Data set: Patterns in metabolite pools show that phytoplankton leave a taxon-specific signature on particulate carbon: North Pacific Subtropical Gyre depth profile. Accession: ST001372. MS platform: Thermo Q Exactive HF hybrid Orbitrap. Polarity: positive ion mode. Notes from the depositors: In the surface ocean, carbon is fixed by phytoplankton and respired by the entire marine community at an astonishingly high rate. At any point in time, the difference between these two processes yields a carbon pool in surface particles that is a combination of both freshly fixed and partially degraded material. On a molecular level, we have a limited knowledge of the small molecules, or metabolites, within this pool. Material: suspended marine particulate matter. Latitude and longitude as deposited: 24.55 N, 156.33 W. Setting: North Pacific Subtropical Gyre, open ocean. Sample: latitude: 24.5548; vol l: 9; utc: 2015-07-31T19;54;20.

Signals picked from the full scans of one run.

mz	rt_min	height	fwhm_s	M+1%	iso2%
171.099	1.58	1.8e5	3	-	-
117.055	1.58	1.9e5	3	-	-
153.077	1.58	4.8e4	18	-	-
91.028	1.60	4.5e4	6	-	-
216.096	1.60	1.5e5	31	-	-
234.099	1.60	5.6e4	2	-	-
113.097	1.61	4.2e4	44	-	-
305.100	1.61	4.4e5	3	11	-
145.061	1.61	2.8e5	7	-	-
300.166	1.61	1.2e5	3	-	-
311.108	1.61	5.9e4	3	-	-
273.095	1.61	5.3e4	2	-	-
189.959	1.61	4.6e4	81	-	-
287.110	1.61	4.6e4	5	-	-
177.087	1.61	4.0e4	7	-	-
99.045	1.62	3.2e5	5	-	-
310.186	1.62	1.5e5	4	-	-
347.132	1.62	1.2e5	3	-	-
153.049	1.62	1.1e5	4	-	-
321.116	1.62	7.6e4	4	-	-
161.081	1.62	7.5e4	3	-	-
351.213	1.62	4.2e4	3	-	-
158.003	1.62	3.9e4	8	-	-
123.056	1.63	3.9e5	4	-	-
157.086	1.63	9.6e4	22	-	-
167.107	1.63	7.7e4	140	-	-
344.192	1.63	7.5e4	4	-	-
328.197	1.63	7.1e4	4	-	-
175.097	1.63	7.0e4	7	-	-
356.192	1.63	6.5e4	3	-	-
201.073	1.63	6.2e4	11	-	-
183.989	1.63	5.9e4	32	-	-
171.102	1.63	5.5e4	18	-	-
109.065	1.63	4.7e4	42	-	-
333.116	1.63	4.4e4	3	-	-
321.131	1.63	3.9e4	2	-	-
283.176	1.63	4.9e5	3	-	-
194.068	1.63	4.7e5	3	-	-
328.233	1.63	3.4e5	3	16	-
300.202	1.63	3.2e5	3	14	-
237.124	1.63	1.5e5	4	-	-
294.145	1.63	5.9e4	5	-	-
131.930	1.63	4.4e4	75	-	-
110.522	1.64	1.2e5	4	-	-
127.051	1.64	2.8e5	12	-	-
141.047	1.64	1.8e5	7	-	-
142.052	1.64	1.6e5	3	-	-
371.102	1.65	4.2e4	9	-	-
319.137	1.65	1.6e5	3	-	-
110.522	1.65	1.0e5	2	-	-
123.056	1.66	4.9e5	2	-	-
113.024	1.66	3.6e5	1	-	-
111.045	1.66	2.5e5	1	-	-
109.029	1.66	1.6e5	1	-	-
124.040	1.66	1.6e5	2	-	-
105.004	1.66	1.6e5	1	-	-
120.981	1.66	1.5e5	3	-	-
171.085	1.66	1.1e5	3	-	-
115.039	1.66	1.1e5	3	-	-
145.050	1.66	1.1e5	2	-	-
200.038	1.66	9.8e4	2	-	-
157.086	1.66	9.1e4	12	-	-
156.014	1.66	8.7e4	3	-	-
129.055	1.66	8.7e4	5	-	-
162.008	1.66	6.9e4	2	-	-
239.149	1.66	6.6e4	10	-	-
133.086	1.66	6.6e4	11	-	-
148.028	1.66	6.0e4	3	-	-
97.029	1.66	5.7e4	11	-	-
147.031	1.66	5.5e4	9	-	-
138.055	1.66	5.2e4	10	-	-
197.154	1.66	4.6e4	142	-	-
170.041	1.66	4.5e4	7	-	-
231.117	1.66	1.9e5	1	-	-
95.086	1.66	1.3e5	173	-	-
97.065	1.66	1.2e5	170	-	-
155.107	1.66	9.2e4	137	-	-
248.051	1.66	7.2e4	143	-	-
267.135	1.66	7.0e4	4	-	-
169.086	1.66	6.6e4	123	-	-
153.128	1.66	4.3e4	103	-	-
151.076	1.66	4.1e4	30	-	-
213.185	1.66	4.0e4	4	-	-
259.116	1.68	3.3e5	3	11	-
219.123	1.68	7.8e4	3	-	-
302.197	1.68	9.8e4	3	-	-
227.201	1.68	3.9e4	98	-	-
303.142	1.69	1.2e5	2	-	-
180.575	1.69	8.3e4	7	-	-
349.147	1.69	8.1e4	6	-	-
282.191	1.69	7.8e4	3	-	-
281.150	1.70	7.8e4	5	-	-
118.069	1.70	7.2e4	28	-	-
213.110	1.70	5.5e4	3	-	-
258.170	1.70	4.2e4	2	-	-
295.129	1.73	1.8e5	6	-	-
110.522	1.73	1.1e5	5	-	-
214.116	1.73	5.5e4	5	-	-
122.037	1.73	4.1e4	7	-	-
214.064	1.75	4.9e4	4	-	-
